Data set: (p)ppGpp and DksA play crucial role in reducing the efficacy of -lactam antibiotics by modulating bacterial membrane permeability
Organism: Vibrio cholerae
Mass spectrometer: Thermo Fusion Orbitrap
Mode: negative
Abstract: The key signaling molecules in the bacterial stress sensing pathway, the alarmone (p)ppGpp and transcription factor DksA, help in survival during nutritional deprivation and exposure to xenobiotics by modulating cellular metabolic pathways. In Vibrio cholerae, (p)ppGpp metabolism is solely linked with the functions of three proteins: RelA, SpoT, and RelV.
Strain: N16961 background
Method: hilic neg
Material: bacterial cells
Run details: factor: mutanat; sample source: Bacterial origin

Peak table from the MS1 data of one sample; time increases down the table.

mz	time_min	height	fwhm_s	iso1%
324.151	2.80	1.4e4	7	-
404.632	2.80	1.2e4	11	-
202.987	2.80	1.1e4	18	-
540.518	2.80	1.1e4	19	-
558.489	2.80	1.1e4	19	-
328.079	2.80	1.0e4	9	-
102.957	2.80	1.0e4	14	-
227.033	2.80	9.8e3	41	-
300.749	2.80	9.7e3	19	-
230.013	2.80	9.4e3	9	-
234.976	2.80	9.4e3	18	-
259.816	2.80	9.1e3	12	-
375.999	2.80	8.8e3	9	-
132.012	2.80	8.5e3	9	-
394.650	2.80	8.3e3	18	-
201.026	2.80	7.8e3	16	-
388.658	2.80	7.7e3	16	-
616.448	2.80	7.6e3	16	-
160.844	2.80	7.4e3	18	-
302.746	2.80	7.3e3	18	-
462.591	2.80	7.0e3	12	-
241.181	2.80	6.9e3	104	-
412.622	2.80	6.0e3	14	-
128.959	2.83	4.9e4	16	-
322.154	2.83	4.2e4	9	-
91.003	2.83	3.5e4	16	-
329.085	2.83	2.8e4	9	-
217.003	2.83	2.5e4	23	-
309.095	2.83	2.1e4	12	-
195.051	2.83	1.3e4	20	-
111.045	2.83	1.3e4	7	-
115.921	2.83	1.0e4	18	-
538.521	2.83	1.0e4	18	-
327.108	2.83	8.6e3	12	-
232.975	2.83	8.3e3	18	-
164.058	2.83	7.9e3	19	-
359.716	2.83	7.8e3	25	-
371.230	2.83	7.6e3	18	-
140.986	2.83	7.6e3	16	-
143.978	2.83	4.9e3	9	-
